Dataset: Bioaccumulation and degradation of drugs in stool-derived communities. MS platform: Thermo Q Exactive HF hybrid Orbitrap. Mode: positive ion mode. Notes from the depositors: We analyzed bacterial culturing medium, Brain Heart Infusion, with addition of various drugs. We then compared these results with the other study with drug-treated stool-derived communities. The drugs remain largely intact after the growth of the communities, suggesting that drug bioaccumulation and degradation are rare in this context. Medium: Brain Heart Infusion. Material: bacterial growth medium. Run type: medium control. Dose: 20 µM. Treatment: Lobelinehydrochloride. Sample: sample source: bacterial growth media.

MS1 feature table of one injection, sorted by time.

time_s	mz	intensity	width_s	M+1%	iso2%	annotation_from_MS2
28	96.0447	6.8e6	2	-	-
31	241.1547	1.1e7	4	13	-	C12H21N2O3+
31	202.1439	7.0e6	2	12	-	C10H20NO3+
31	125.0711	4.7e6	8	10	-	C6H9N2O+
32	139.0867	3.6e7	5	7	-	C7H11N2O+
32	195.1130	1.3e7	3	10	-	C10H15N2O2+
32	93.0373	1.3e7	3	3	5
32	98.5124	5.7e6	6	-	-
32	309.0871	5.4e6	2	16	-
32	79.0217	2.8e7	1	-	-
32	430.2010	1.4e7	2	20	4	C19H32N3O6S+
32	227.1391	8.5e6	4	13	-	C11H19N2O3+
32	181.0972	5.9e6	4	-	-
32	86.0605	2.2e7	3	5	-
32	114.0552	7.5e6	4	5	-	C5H8NO2+
32	118.0865	4.9e6	6	-	-
33	100.0760	1.1e8	4	5	-
33	81.0174	1.8e7	1	-	-
33	157.0347	6.9e6	2	-	-	C4H13O2S2+
33	384.2131	4.8e6	3	-	-	C18H30N3O6+
33	219.9727	4.9e7	2	4	4
33	261.1236	1.5e7	2	15	-	cyclo(tyrosyl-prolyl), C14H16N2O3 [M+H]+
33	80.0211	7.0e6	1	-	-
33	361.0484	6.1e6	2	17	-
34	178.9461	1.6e7	3	-	-
34	79.0216	3.0e9	1	-	-
34	81.0256	8.7e6	1	-	-
34	287.1967	5.5e6	3	-	-
34	252.1232	4.9e6	4	-	-	C13H18NO4+
34	80.0211	4.2e7	1	-	-
35	79.0216	5.0e9	3	2	-
35	157.0352	6.7e8	2	-	-	C4H13O2S2+
35	80.0211	4.6e7	1	-	-
35	144.9879	2.0e7	4	-	-
35	256.9600	7.1e7	6	4	8
36	157.0352	8.1e8	3	4	9	C4H13O2S2+
36	80.0211	4.7e7	3	-	-
36	158.0346	1.2e7	5	-	-
36	120.0480	1.0e7	10	-	-
37	79.0216	5.2e9	4	3	6
37	63.9983	2.6e7	7	-	-
38	61.0112	2.1e7	7	-	-
38	123.0555	8.9e7	4	7	-	Nicotinamide, C6H6N2O [M+H]+
38	79.0345	3.4e7	4	-	-
39	79.0083	3.4e7	4	-	-
39	79.0259	1.5e7	4	-	-
39	79.0233	6.9e7	1	-	-
39	80.0211	4.5e7	4	-	-
39	183.1129	6.4e6	7	-	-	C9H15N2O2+
40	110.0603	3.1e7	8	7	-	C6H8NO+
41	261.1235	1.8e7	4	16	-	cyclo(tyrosyl-prolyl), C14H16N2O3 [M+H]+
41	79.0217	2.7e9	3	2	-
41	169.0972	6.2e6	5	-	-	C8H13N2O2+
41	218.1387	5.2e6	5	-	-	C10H20NO4+
42	126.0551	8.1e6	5	-	-	C6H8NO2+
42	199.1078	5.7e6	4	-	-
43	86.0604	2.5e7	1	5	-
43	155.0815	4.9e6	4	-	-
43	146.0812	2.3e7	2	7	-
44	86.0605	2.8e7	2	5	-
44	102.1280	8.4e6	6	-	-	C6H16N+
45	193.1700	8.7e6	7	15	-	C12H21N2+
46	338.2114	1.3e9	7	24	3	lobeline, C22H27NO2 [M+H]+
46	81.0175	3.4e7	3	-	-
46	84.5518	1.5e7	6	-	-
46	84.5534	9.6e6	7	-	-
47	179.1543	1.7e7	5	11	-
47	182.1288	6.8e6	8	10	-	C9H16N3O+
47	169.0761	5.5e6	2	-	-
47	98.0604	5.3e6	4	-	-
47	182.9852	2.3e7	15	5	14
47	314.2074	1.2e7	5	19	-
47	141.9587	6.0e6	16	-	-
47	205.1700	5.8e6	5	16	-
47	140.0707	1.0e7	6	9	-	C7H10NO2+
47	102.1280	9.0e6	4	-	-	C6H16N+
48	213.1386	7.8e6	6	-	-	C14H17N2+
49	79.0216	3.4e8	2	2	-
49	165.1387	2.3e7	6	10	-	C10H17N2+
49	191.1543	7.9e6	5	15	-	C12H19N2+
50	79.0217	3.0e8	3	-	-
50	293.1132	7.3e6	4	-	-
51	199.1230	1.0e7	6	14	-	C13H15N2+
52	185.0922	7.4e6	5	9	-
52	157.0972	5.7e6	5	8	-	C7H13N2O2+
52	250.1163	6.7e6	4	12	-
52	298.0969	1.0e8	6	11	4	5'-methylthioadenosine, C11H15N5O3S [M+H]+
53	79.0217	2.2e8	3	-	-
53	228.1343	7.8e7	5	11	1	C10H18N3O3+
53	151.1230	3.8e7	6	9	-	C9H15N2+
53	211.1078	1.5e7	5	9	1	C10H15N2O3+
53	213.1234	6.5e6	11	14	-	C10H17N2O3+
53	136.0618	5.3e6	7	7	-	C5H6N5+
56	79.0217	1.5e8	7	-	-
56	185.1074	1.0e7	6	13	-	C12H13N2+
56	243.1341	9.4e6	6	13	-	C11H19N2O4+
56	262.1187	6.2e6	7	18	-	C13H16N3O3+
56	186.0761	7.1e6	7	9	-	C8H12NO4+
56	61.0402	5.7e6	3	-	-
57	102.1282	8.4e6	2	-	-	C6H16N+
